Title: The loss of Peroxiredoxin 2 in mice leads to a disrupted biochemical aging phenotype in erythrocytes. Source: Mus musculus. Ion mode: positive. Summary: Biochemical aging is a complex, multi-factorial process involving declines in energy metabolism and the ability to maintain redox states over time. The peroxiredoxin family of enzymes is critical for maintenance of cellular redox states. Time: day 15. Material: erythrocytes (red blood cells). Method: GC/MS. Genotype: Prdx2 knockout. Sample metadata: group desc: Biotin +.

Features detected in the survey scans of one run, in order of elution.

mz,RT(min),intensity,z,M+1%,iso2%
69.1,16.24,7.0e4,-,-,-
204.4,16.25,1.4e5,-,-,-
401.1,16.25,1.1e5,-,-,-
324.2,16.25,9.4e4,-,-,-
118.5,16.25,7.5e4,-,-,-
176.7,16.25,1.2e5,-,-,-
190.2,16.25,1.2e5,-,-,-
328.1,16.25,1.2e5,-,-,-
203.3,16.25,9.7e4,-,-,-
489.1,16.25,9.0e4,-,-,-
102.8,16.25,8.8e4,-,-,-
278.5,16.26,7.4e4,-,-,-
121.1,16.26,1.0e5,-,-,-
339.6,16.26,9.5e4,-,-,-
57.2,16.26,9.0e4,-,-,-
503.3,16.26,7.5e4,-,-,-
72.3,16.27,3.3e5,-,-,-
91.1,16.27,7.0e4,-,-,-
266.0,16.27,1.0e5,-,-,-
163.1,16.28,1.1e5,-,-,-
220.7,16.28,1.3e5,-,-,-
178.2,16.28,8.9e4,-,-,-
489.4,16.28,7.3e4,-,-,-
428.7,16.28,9.8e4,-,-,-
339.0,16.29,8.9e4,-,-,-
176.6,16.29,7.7e4,-,-,-
85.1,16.29,7.0e4,-,-,-
204.9,16.29,2.8e5,-,-,-
431.1,16.29,1.3e5,-,-,-
105.1,16.29,7.3e4,-,-,-
323.2,16.30,7.7e4,-,-,-
120.8,16.30,7.2e4,-,-,-
59.1,16.30,1.4e5,-,-,-
250.7,16.30,1.2e5,-,-,-
293.2,16.30,7.2e4,-,-,-
264.7,16.30,1.2e5,-,-,-
399.2,16.30,1.2e5,1,38,-
103.1,16.30,9.9e4,-,-,-
279.4,16.31,9.1e4,-,-,-
354.7,16.31,8.0e4,-,-,-
250.0,16.31,7.7e4,-,-,-
252.2,16.32,8.9e4,-,-,-
97.3,16.32,7.7e4,-,-,-
248.7,16.33,8.4e4,-,-,-
161.0,16.33,8.1e4,-,-,-
204.0,16.34,8.9e4,-,-,-
461.1,16.34,7.3e4,-,-,-
328.9,16.35,9.1e4,-,-,-
145.6,16.35,7.2e4,-,-,-
340.2,16.35,1.7e5,-,-,-
119.1,16.35,1.4e5,-,-,-
145.1,16.35,1.0e5,-,-,-
269.1,16.35,9.7e4,-,-,-
222.1,16.36,1.2e5,-,-,-
268.0,16.36,1.1e5,-,-,-
344.0,16.37,8.0e4,-,-,-
72.3,16.37,3.3e5,-,-,-
324.7,16.37,1.4e5,-,-,-
417.1,16.37,7.5e4,-,-,-
91.1,16.38,8.5e4,-,-,-
339.6,16.38,8.2e4,-,-,-
164.8,16.38,7.9e4,-,-,-
279.7,16.38,9.4e4,-,-,-
400.4,16.38,8.4e4,-,-,-
296.2,16.38,7.2e4,-,-,-
279.2,16.39,1.2e5,-,-,-
266.1,16.39,1.1e5,-,-,-
198.1,16.39,7.3e4,-,-,-
203.1,16.39,8.6e4,-,-,-
189.2,16.39,7.5e4,-,-,-
145.9,16.40,7.8e4,-,-,-
129.2,16.40,1.9e5,-,-,-
95.1,16.40,1.3e5,-,-,-
55.1,16.40,1.1e5,-,-,-
252.7,16.40,1.1e5,-,-,-
280.2,16.40,2.2e5,-,-,-
57.1,16.40,1.3e5,-,-,-
71.2,16.40,9.2e4,-,-,-
502.9,16.40,8.4e4,-,-,-
310.2,16.41,9.5e4,-,-,-
136.2,16.41,7.3e4,-,-,-
310.5,16.41,1.3e5,-,-,-
97.0,16.42,1.7e5,-,-,-
284.1,16.42,7.3e4,-,-,-
103.0,16.42,9.7e4,-,-,-
309.2,16.43,7.2e4,-,-,-
429.0,16.43,2.5e5,-,-,-
327.0,16.44,3.1e5,-,-,-
149.1,16.44,1.6e5,-,-,-
239.2,16.44,1.0e5,-,-,-
278.4,16.44,7.9e4,-,-,-
315.0,16.44,7.7e4,-,-,-
145.3,16.44,7.4e4,-,-,-
118.6,16.44,1.0e5,-,-,-
204.8,16.45,1.8e5,-,-,-
219.0,16.45,8.4e4,-,-,-
189.7,16.45,8.1e4,-,-,-
194.1,16.45,1.7e5,-,-,-
117.1,16.45,1.2e5,-,-,-
162.6,16.45,7.7e4,-,-,-
205.4,16.45,2.4e5,-,-,-
344.2,16.45,9.0e4,-,-,-
204.1,16.45,8.9e4,-,-,-
145.8,16.46,1.0e5,-,-,-
219.2,16.46,9.4e4,-,-,-
431.1,16.46,9.1e4,-,-,-
203.3,16.46,8.4e4,-,-,-
72.0,16.46,2.3e5,-,-,-
416.1,16.47,8.9e4,-,-,-
324.1,16.47,8.8e4,-,-,-
205.2,16.47,2.5e5,-,-,-
222.4,16.47,7.6e4,-,-,-
96.7,16.48,1.4e5,-,-,-
134.1,16.48,1.0e5,-,-,-
115.2,16.48,9.7e4,-,-,-
398.7,16.48,8.0e4,-,-,-
264.4,16.48,7.8e4,-,-,-
253.1,16.48,1.5e5,-,-,-
279.7,16.48,1.4e5,-,-,-
239.0,16.48,9.9e4,-,-,-
55.1,16.48,7.5e4,-,-,-
414.6,16.48,8.5e4,-,-,-
67.2,16.48,7.1e4,-,-,-
132.5,16.49,1.3e5,-,-,-
220.3,16.49,8.9e4,-,-,-
278.6,16.49,8.2e4,-,-,-
295.1,16.49,9.4e4,-,-,-
89.2,16.49,8.1e4,-,-,-
176.7,16.50,9.4e4,-,-,-
77.1,16.50,7.8e4,-,-,-
339.1,16.51,1.0e5,-,-,-
190.2,16.51,9.3e4,-,-,-
117.2,16.51,9.2e4,-,-,-
131.0,16.51,8.0e4,-,-,-
503.2,16.51,7.5e4,-,-,-
210.0,16.51,1.0e5,-,-,-
489.3,16.52,9.4e4,-,-,-
144.8,16.52,7.1e4,-,-,-
220.5,16.53,7.1e4,-,-,-
340.2,16.53,2.0e5,-,-,-
219.0,16.53,1.2e5,-,-,-
188.5,16.53,9.1e4,-,-,-
87.2,16.53,7.9e4,-,-,-
280.1,16.54,2.1e5,-,-,-
222.2,16.54,1.2e5,-,-,-
115.0,16.55,1.1e5,-,-,-
189.1,16.55,8.5e4,-,-,-
196.3,16.55,1.1e5,-,-,-
339.5,16.55,1.0e5,-,-,-
354.2,16.55,7.2e4,-,-,-
105.1,16.56,9.4e4,-,-,-
91.1,16.56,8.3e4,-,-,-
179.1,16.57,1.2e5,-,-,-
284.2,16.57,8.8e4,-,-,-
205.3,16.57,2.8e5,-,-,-
279.1,16.57,1.4e5,-,-,-
202.9,16.57,7.6e4,-,-,-
475.2,16.57,7.1e4,-,-,-
326.1,16.58,1.7e5,-,-,-
295.2,16.58,8.8e4,-,-,-
163.1,16.58,8.8e4,-,-,-
55.1,16.58,8.2e4,-,-,-
219.1,16.58,1.0e5,-,-,-
204.8,16.59,1.9e5,-,-,-
328.7,16.59,8.0e4,-,-,-
71.3,16.59,1.0e5,-,-,-
204.2,16.59,8.1e4,-,-,-
132.2,16.60,1.2e5,-,-,-
134.0,16.60,9.7e4,-,-,-
161.1,16.60,7.4e4,-,-,-
95.3,16.61,1.1e5,-,-,-
203.1,16.61,1.1e5,-,-,-
165.1,16.61,8.4e4,-,-,-
416.1,16.61,8.1e4,-,-,-
343.1,16.62,2.3e5,1,20,-
223.0,16.62,7.9e4,-,-,-
59.1,16.62,1.5e5,-,-,-
357.1,16.62,8.9e4,-,-,-
195.1,16.62,9.7e4,-,-,-
344.0,16.62,8.9e4,-,-,-
146.1,16.63,1.1e5,-,-,-
197.2,16.64,1.6e5,-,-,-
252.1,16.64,7.4e4,-,-,-
72.2,16.64,3.1e5,-,-,-
189.4,16.65,9.8e4,-,-,-
165.1,16.65,7.9e4,-,-,-
95.1,16.65,7.9e4,-,-,-
401.1,16.66,1.4e5,-,-,-
114.9,16.66,7.1e4,-,-,-
145.3,16.66,8.7e4,-,-,-
279.0,16.66,8.5e4,-,-,-
162.9,16.67,1.2e5,-,-,-
210.3,16.67,7.3e4,-,-,-
146.2,16.67,1.2e5,-,-,-
239.2,16.67,9.0e4,-,-,-
118.9,16.68,1.5e5,-,-,-
115.2,16.68,7.5e4,-,-,-
356.1,16.68,1.8e5,-,-,-
280.4,16.69,3.4e5,-,-,-
268.1,16.69,1.2e5,-,-,-
103.0,16.69,9.4e4,-,-,-
266.3,16.69,1.6e5,-,-,-
120.1,16.69,7.4e4,-,-,-
196.3,16.69,7.1e4,-,-,-
429.3,16.70,1.8e5,-,-,-
328.1,16.70,1.2e5,-,-,-
190.3,16.70,9.6e4,-,-,-
294.9,16.70,9.3e4,-,-,-
415.5,16.70,7.5e4,-,-,-
339.4,16.70,7.0e4,-,-,-
96.9,16.72,9.5e4,-,-,-
135.3,16.72,2.0e5,-,-,-
279.4,16.72,1.0e5,-,-,-
131.8,16.72,7.4e4,-,-,-
252.5,16.73,1.0e5,-,-,-
322.9,16.73,7.1e4,-,-,-
204.3,16.73,1.6e5,-,-,-
204.9,16.74,2.4e5,-,-,-
115.0,16.74,1.1e5,-,-,-
121.1,16.74,1.1e5,-,-,-
324.2,16.74,7.8e4,-,-,-
340.2,16.74,1.7e5,-,-,-
194.9,16.74,9.4e4,-,-,-
220.1,16.75,8.9e4,-,-,-
249.2,16.75,1.2e5,-,-,-
295.1,16.76,1.0e5,-,-,-
71.8,16.76,1.3e5,-,-,-
118.6,16.76,1.3e5,-,-,-
329.5,16.76,8.1e4,-,-,-
178.3,16.76,7.1e4,-,-,-
324.8,16.77,2.9e5,-,-,-
222.2,16.77,8.6e4,-,-,-
135.4,16.77,7.2e4,-,-,-
430.1,16.77,2.1e5,1,40,-
132.3,16.77,1.1e5,-,-,-
250.1,16.77,8.2e4,-,-,-
328.9,16.77,7.0e4,-,-,-
280.3,16.78,1.8e5,-,-,-
399.1,16.78,8.9e4,-,-,-
416.1,16.78,8.7e4,-,-,-
196.6,16.78,7.8e4,-,-,-
311.1,16.78,7.6e4,-,-,-
176.1,16.78,7.0e4,-,-,-
254.2,16.78,7.0e4,-,-,-
190.2,16.79,8.9e4,-,-,-
82.2,16.80,7.6e4,-,-,-
268.1,16.80,1.4e5,-,-,-
357.3,16.80,1.2e5,-,-,-
134.1,16.80,9.7e4,-,-,-
489.3,16.80,8.3e4,-,-,-
145.0,16.80,8.3e4,-,-,-
88.0,16.81,1.4e5,-,-,-
203.9,16.81,1.0e5,-,-,-
399.1,16.81,8.4e4,-,-,-
339.9,16.81,1.1e5,-,-,-
269.1,16.82,1.1e5,-,-,-
188.9,16.82,1.1e5,-,-,-
339.1,16.82,9.6e4,-,-,-
279.1,16.82,8.2e4,-,-,-
205.1,16.82,2.2e5,-,-,-
146.1,16.82,9.7e4,-,-,-
189.4,16.82,7.5e4,-,-,-
280.2,16.83,1.8e5,-,-,-
239.1,16.83,1.0e5,-,-,-
95.3,16.83,8.1e4,-,-,-
283.9,16.83,7.7e4,-,-,-
210.1,16.84,9.3e4,-,-,-
402.1,16.84,7.1e4,-,-,-
203.0,16.84,1.1e5,-,-,-
220.2,16.84,8.2e4,-,-,-
120.0,16.84,7.1e4,-,-,-
428.8,16.85,1.2e5,-,-,-
353.1,16.85,7.0e4,-,-,-
97.3,16.85,8.5e4,-,-,-
416.8,16.85,7.0e4,-,-,-
219.0,16.86,1.4e5,-,-,-
71.9,16.86,1.6e5,-,-,-
220.7,16.86,1.3e5,-,-,-
161.0,16.86,7.3e4,-,-,-
252.1,16.86,7.2e4,-,-,-
175.5,16.86,7.0e4,-,-,-
399.1,16.87,8.6e4,-,-,-
165.1,16.87,7.9e4,-,-,-
354.4,16.87,1.1e5,-,-,-
399.3,16.87,1.0e5,-,-,-
88.8,16.87,7.8e4,-,-,-
340.2,16.88,1.5e5,-,-,-
313.2,16.88,7.7e4,-,-,-
204.5,16.88,1.3e5,-,-,-
115.1,16.88,1.1e5,-,-,-
428.8,16.89,1.8e5,-,-,-
278.8,16.90,1.0e5,-,-,-
223.1,16.90,7.2e4,-,-,-
325.0,16.90,3.2e5,-,-,-
220.1,16.90,1.2e5,-,-,-
293.2,16.90,7.9e4,-,-,-
131.1,16.91,1.1e5,-,-,-
117.1,16.91,1.0e5,-,-,-
222.3,16.91,9.1e4,-,-,-
205.8,16.92,2.4e5,-,-,-
356.4,16.92,9.7e4,-,-,-
294.9,16.92,9.4e4,-,-,-
105.0,16.92,9.3e4,-,-,-
253.2,16.93,1.2e5,-,-,-
97.1,16.93,8.5e4,-,-,-
121.1,16.94,8.3e4,-,-,-
329.0,16.94,8.0e4,-,-,-
177.1,16.94,1.5e5,-,-,-
357.2,16.94,1.1e5,1,33,-
115.2,16.94,9.2e4,-,-,-
269.1,16.94,9.1e4,1,29,-
205.1,16.95,2.1e5,-,-,-
131.1,16.95,1.1e5,-,-,-
279.3,16.95,9.6e4,-,-,-
248.8,16.96,1.5e5,-,-,-
96.9,16.96,9.1e4,-,-,-
427.0,16.96,7.7e4,-,-,-
87.0,16.96,7.6e4,-,-,-
95.6,16.96,1.3e5,-,-,-
344.1,16.96,7.4e4,-,-,-
134.2,16.97,1.1e5,-,-,-
489.1,16.97,7.7e4,1,31,-
72.1,16.97,1.9e5,-,-,-
197.2,16.97,1.4e5,-,-,-
284.1,16.97,7.6e4,-,-,-
220.4,16.98,9.2e4,-,-,-
428.8,16.99,1.2e5,-,-,-
399.0,16.99,7.7e4,-,-,-
415.2,16.99,1.9e5,-,-,-
84.7,16.99,9.3e4,-,-,-
203.2,16.99,9.2e4,-,-,-
340.0,17.00,1.3e5,-,-,-
278.4,17.01,7.5e4,-,-,-
71.2,17.01,7.3e4,-,-,-
280.3,17.01,2.4e5,-,-,-
328.1,17.01,1.4e5,-,-,-
414.7,17.01,1.1e5,-,-,-
55.1,17.01,7.1e4,-,-,-
253.1,17.02,1.3e5,-,-,-
179.0,17.02,1.0e5,-,-,-
89.0,17.02,7.4e4,-,-,-
205.2,17.02,2.5e5,-,-,-
132.3,17.02,1.3e5,-,-,-
223.1,17.03,9.5e4,-,-,-
103.1,17.03,9.0e4,-,-,-
204.6,17.03,1.2e5,-,-,-
135.4,17.04,9.8e4,-,-,-
402.0,17.04,7.7e4,-,-,-
145.2,17.04,7.4e4,-,-,-
312.7,17.04,7.0e4,-,-,-
401.1,17.05,1.5e5,-,-,-
264.7,17.05,1.3e5,-,-,-
195.2,17.05,9.1e4,-,-,-
219.0,17.06,1.1e5,-,-,-
117.2,17.06,9.5e4,-,-,-
284.1,17.06,8.8e4,-,-,-
324.4,17.06,8.6e4,-,-,-
165.1,17.06,7.9e4,-,-,-
356.1,17.06,1.6e5,-,-,-
163.0,17.06,1.3e5,-,-,-
179.3,17.06,1.0e5,-,-,-
327.9,17.07,1.1e5,-,-,-
248.9,17.07,1.1e5,-,-,-
115.2,17.07,8.4e4,-,-,-
162.2,17.07,7.2e4,-,-,-
338.7,17.07,7.8e4,-,-,-
239.0,17.08,1.4e5,-,-,-
344.1,17.08,7.4e4,-,-,-
177.1,17.08,1.6e5,-,-,-
279.8,17.08,1.4e5,-,-,-
190.1,17.08,1.3e5,-,-,-
313.2,17.08,7.6e4,-,-,-
266.2,17.09,1.0e5,-,-,-
339.2,17.09,1.0e5,-,-,-
204.2,17.09,8.6e4,-,-,-
414.7,17.09,7.5e4,-,-,-
340.2,17.09,1.2e5,-,-,-
87.1,17.09,7.6e4,-,-,-
131.1,17.09,9.2e4,-,-,-
78.1,17.11,7.5e4,-,-,-
249.5,17.11,7.5e4,-,-,-
55.2,17.11,8.2e4,-,-,-
250.8,17.12,9.2e4,-,-,-
354.7,17.12,1.6e5,-,-,-
278.7,17.12,1.1e5,-,-,-
219.2,17.12,9.4e4,-,-,-
96.0,17.13,2.6e5,-,-,-
204.8,17.13,1.2e5,-,-,-
329.1,17.13,1.0e5,-,-,-
103.0,17.13,9.2e4,-,-,-
343.8,17.13,7.9e4,-,-,-
203.9,17.13,7.9e4,-,-,-
237.1,17.13,7.6e4,-,-,-
165.2,17.13,7.5e4,-,-,-
248.7,17.13,7.2e4,-,-,-
324.3,17.13,8.5e4,-,-,-
117.1,17.14,1.0e5,-,-,-
195.1,17.14,9.8e4,-,-,-
115.0,17.14,9.2e4,-,-,-
313.1,17.14,9.0e4,-,-,-
